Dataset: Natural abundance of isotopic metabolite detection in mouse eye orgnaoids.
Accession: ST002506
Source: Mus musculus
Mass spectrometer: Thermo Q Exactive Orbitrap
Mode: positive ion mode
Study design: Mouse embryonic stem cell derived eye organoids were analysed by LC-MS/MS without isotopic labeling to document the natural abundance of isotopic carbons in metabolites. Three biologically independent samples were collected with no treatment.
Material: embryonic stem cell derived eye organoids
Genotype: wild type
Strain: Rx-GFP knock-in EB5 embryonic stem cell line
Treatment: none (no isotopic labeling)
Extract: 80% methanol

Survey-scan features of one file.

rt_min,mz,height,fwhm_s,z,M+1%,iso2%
18.67,116.0672,1.0e5,58,-,-,-
18.67,118.0827,9.4e4,10,-,-,-
18.67,231.1620,8.8e4,12,-,-,-
18.67,113.0984,8.7e4,43,-,-,-
18.67,189.1431,7.5e4,7,-,-,-
18.67,139.1139,7.0e4,18,-,-,-
18.70,116.1083,2.9e5,8,-,-,-
18.70,166.0973,9.0e4,21,-,-,-
18.70,169.1429,8.6e4,18,-,-,-
18.73,219.1432,1.6e5,394,-,-,-
18.73,208.1416,1.2e5,12,-,-,-
18.73,116.0746,1.2e5,15,-,-,-
18.73,123.0596,1.0e5,30,-,-,-
18.73,114.0702,1.0e5,26,-,-,-
18.73,118.0903,1.0e5,21,-,-,-
18.73,186.1132,9.5e4,51,-,-,-
18.73,225.1697,8.9e4,30,-,-,-
18.73,227.1387,8.9e4,76,-,-,-
18.75,140.1432,8.3e4,36,-,-,-
18.75,137.0707,7.2e4,18,-,-,-
18.81,266.0527,1.0e5,21,-,-,-
18.81,184.1530,9.7e4,41,-,-,-
18.81,208.0246,9.5e4,99,-,-,-
18.84,117.0924,1.0e5,25,-,-,-
18.86,116.1085,2.4e5,13,-,-,-
18.89,207.0779,4.4e5,34,-,-,-
18.89,165.0579,2.0e5,44,-,-,-
18.89,267.0490,1.1e5,74,-,-,-
18.92,143.1183,2.8e5,72,-,-,-
18.92,309.0412,1.8e5,126,-,-,-
18.92,206.1478,1.8e5,102,-,-,-
18.92,231.1528,1.1e5,79,-,-,-
18.92,210.1954,1.1e5,25,-,-,-
18.92,263.1968,1.0e5,21,-,-,-
18.92,187.1170,1.0e5,15,-,-,-
18.92,116.0747,9.9e4,11,-,-,-
18.92,114.0703,8.4e4,44,-,-,-
18.92,330.0723,8.2e4,10,-,-,-
18.94,188.1373,9.0e4,11,-,-,-
18.94,200.1291,7.3e4,16,-,-,-
18.97,274.0862,1.1e5,59,-,-,-
18.97,126.0773,9.8e4,72,-,-,-
18.97,152.0704,9.2e4,51,-,-,-
19.00,208.0747,5.9e5,104,-,-,-
19.00,224.0877,5.8e5,174,-,-,-
19.00,227.0693,3.7e5,176,-,-,-
19.00,265.0516,3.7e5,100,-,-,-
19.00,307.0619,3.6e5,102,-,-,-
19.00,223.0408,2.5e5,56,-,-,-
19.00,247.0036,2.4e5,86,-,-,-
19.00,142.0347,2.2e5,136,-,-,-
19.00,101.0708,2.2e5,18,-,-,-
19.00,127.0978,1.3e5,99,-,-,-
19.00,140.0016,1.3e5,270,-,-,-
19.00,123.0515,1.1e5,21,-,-,-
19.00,241.0491,1.1e5,71,-,-,-
19.00,260.2051,1.1e5,39,-,-,-
19.00,298.0962,9.8e4,21,-,-,-
19.00,248.0877,9.0e4,18,-,-,-
19.00,98.0600,8.8e4,20,-,-,-
19.00,200.1389,8.6e4,46,-,-,-
19.03,164.0165,1.0e5,18,-,-,-
19.03,174.0331,1.0e5,30,-,-,-
19.03,226.0848,1.0e5,66,-,-,-
19.03,115.0501,8.7e4,16,-,-,-
19.05,96.9217,3.4e5,10,-,-,-
19.05,80.9478,2.2e5,12,-,-,-
19.08,207.1585,2.8e5,18,-,-,-
19.08,252.1536,9.5e4,64,-,-,-
19.08,201.0718,9.4e4,38,-,-,-
19.11,116.1085,3.1e5,21,-,-,-
19.11,171.1224,1.2e5,36,-,-,-
19.11,75.0635,1.0e5,84,-,-,-
19.11,131.0719,8.0e4,7,-,-,-
19.16,154.1224,1.1e5,33,-,-,-
19.19,176.1277,8.9e4,30,-,-,-
19.22,227.1851,1.0e5,79,-,-,-
19.22,90.0520,8.5e4,16,-,-,-
19.25,172.1709,1.3e5,61,-,-,-
19.25,170.1371,1.3e5,74,-,-,-
19.25,139.1139,1.1e5,26,-,-,-
19.25,172.0966,1.1e5,44,-,-,-
19.25,137.0707,8.7e4,23,-,-,-
19.25,161.1468,8.0e4,15,-,-,-
19.27,132.0974,1.8e5,15,-,-,-
19.33,118.0774,4.1e5,112,-,-,-
19.33,165.0450,2.0e5,39,-,-,-
19.33,174.0330,1.4e5,11,-,-,-
19.33,123.0597,1.1e5,33,-,-,-
19.33,116.0747,1.0e5,13,-,-,-
19.33,75.0634,9.0e4,7,-,-,-
19.33,274.0867,8.1e4,7,-,-,-
19.36,132.0976,2.3e5,13,-,-,-
19.36,118.0827,1.2e5,23,-,-,-
19.36,116.0672,1.2e5,36,-,-,-
19.36,118.0905,1.1e5,46,-,-,-
19.36,133.0989,9.0e4,33,-,-,-
19.36,103.0768,8.6e4,25,-,-,-
19.38,145.1155,1.1e5,20,-,-,-
19.38,155.0812,1.0e5,41,-,-,-
19.38,131.0718,9.5e4,18,-,-,-
19.38,120.0929,9.1e4,16,-,-,-
19.38,212.1486,8.7e4,31,-,-,-
19.38,140.0705,8.4e4,20,-,-,-
19.41,142.1046,8.9e4,34,-,-,-
19.44,116.1085,3.0e5,10,-,-,-
19.46,98.0600,9.3e4,26,-,-,-
19.46,60.0810,8.5e4,33,-,-,-
19.52,164.0667,1.0e5,21,-,-,-
19.52,231.1621,8.4e4,31,-,-,-
19.52,79.0743,8.0e4,11,-,-,-
19.57,260.2053,1.1e5,38,-,-,-
19.57,190.1360,1.1e5,33,-,-,-
19.57,198.1224,9.5e4,61,-,-,-
19.57,227.1386,9.4e4,26,-,-,-
19.57,172.1523,9.4e4,33,-,-,-
19.57,80.0494,8.7e4,28,-,-,-
19.60,189.1431,1.2e5,25,-,-,-
19.60,118.0905,1.1e5,23,-,-,-
19.63,309.0942,1.7e5,141,-,-,-
19.66,262.9773,9.2e4,41,-,-,-
19.66,196.1330,8.8e4,16,-,-,-
19.68,74.0785,1.3e5,20,-,-,-
19.68,186.1129,9.4e4,29,-,-,-
19.68,239.1485,7.8e4,11,-,-,-
19.71,193.1625,9.4e4,20,-,-,-
19.74,207.1586,2.7e5,20,-,-,-
19.74,144.9820,2.1e5,51,-,-,-
19.74,281.0478,1.4e5,87,-,-,-
19.74,412.2478,1.2e5,15,-,-,-
19.74,158.0806,7.6e4,7,-,-,-
19.76,89.0419,1.1e5,74,-,-,-
19.76,105.0739,9.9e4,97,-,-,-
19.76,371.2951,9.0e4,10,-,-,-
19.79,171.1407,8.4e4,10,-,-,-
19.85,114.0929,1.6e5,167,-,-,-
19.85,230.1862,1.5e5,166,-,-,-
19.85,178.1168,1.4e5,62,-,-,-
19.85,118.0818,1.2e5,234,-,-,-
19.85,154.1225,1.1e5,11,-,-,-
19.85,215.2120,9.5e4,18,-,-,-
19.85,90.0520,9.0e4,31,-,-,-
19.87,126.0774,1.5e5,52,-,-,-
19.87,115.1229,9.4e4,29,-,-,-
19.90,298.1867,1.9e5,85,-,-,-
19.90,149.0708,1.3e5,138,-,-,-
19.93,99.0553,1.1e5,29,-,-,-
19.93,146.1709,1.1e5,23,-,-,-
19.93,116.0748,1.1e5,26,-,-,-
19.96,150.1122,1.1e5,28,-,-,-
19.98,160.1528,1.4e5,87,-,-,-
19.98,208.1628,1.0e5,13,-,-,-
19.98,182.1394,9.9e4,33,-,-,-
20.01,253.2382,1.4e5,133,-,-,-
20.01,188.1569,1.2e5,16,-,-,-
20.01,122.0712,1.2e5,77,-,-,-
20.01,231.1620,1.2e5,15,-,-,-
20.04,123.0598,1.3e5,33,-,-,-
20.04,146.1709,1.2e5,10,-,-,-
20.04,118.0905,1.1e5,29,-,-,-
20.04,116.0746,1.1e5,13,-,-,-
20.04,133.0990,9.1e4,25,-,-,-
20.07,314.2376,1.2e5,21,-,-,-
20.07,130.1420,1.2e5,11,-,-,-
20.07,227.1386,1.1e5,20,-,-,-
20.07,131.0718,1.0e5,13,-,-,-
20.15,98.0600,9.7e4,10,-,-,-
20.15,87.0917,8.6e4,15,-,-,-
20.17,116.1085,3.9e5,18,-,-,-
20.17,75.0635,1.2e5,62,-,-,-
20.20,198.1417,9.4e4,74,-,-,-
20.26,188.1568,1.0e5,20,-,-,-
20.26,247.2020,9.5e4,11,-,-,-
20.28,243.0821,1.3e5,16,-,-,-
20.28,140.0016,1.2e5,31,-,-,-
20.28,126.0213,1.0e5,25,-,-,-
20.34,121.0963,1.1e5,11,-,-,-
20.37,105.0739,1.2e5,25,-,-,-
20.37,127.0979,1.2e5,34,-,-,-
20.37,123.0597,9.8e4,20,-,-,-
20.39,132.0977,2.3e5,64,-,-,-
20.42,163.0534,2.8e5,41,-,-,-
20.42,160.1528,1.7e5,44,-,-,-
20.42,200.1391,1.5e5,67,-,-,-
20.42,215.2121,1.3e5,31,-,-,-
20.42,175.1080,1.1e5,23,-,-,-
20.42,147.0761,1.1e5,62,-,-,-
20.42,130.1420,9.6e4,16,-,-,-
20.42,208.1628,8.9e4,20,-,-,-
20.45,143.1182,2.8e5,95,-,-,-
20.45,146.1709,1.2e5,7,-,-,-
20.45,201.0719,1.1e5,23,-,-,-
20.50,130.1243,2.5e5,98,-,-,-
20.50,75.0635,1.3e5,16,-,-,-
20.50,185.1655,9.6e4,11,-,-,-
20.53,164.1285,1.3e5,36,-,-,-
20.53,276.1797,1.0e5,31,-,-,-
20.53,163.1446,1.0e5,18,-,-,-
20.53,193.1270,9.9e4,18,-,-,-
20.61,137.0707,1.1e5,23,-,-,-
20.61,103.0768,1.0e5,15,-,-,-
20.61,130.1048,9.0e4,8,-,-,-
20.66,96.9217,1.3e5,10,-,-,-
20.66,105.0739,1.1e5,11,-,-,-
20.69,123.0599,1.0e5,24,-,-,-
20.72,124.0523,1.2e5,385,-,-,-
20.72,153.0767,1.0e5,15,-,-,-
20.72,118.0904,9.3e4,8,-,-,-
20.75,173.1186,1.0e5,20,-,-,-
20.83,79.0743,1.0e5,13,-,-,-
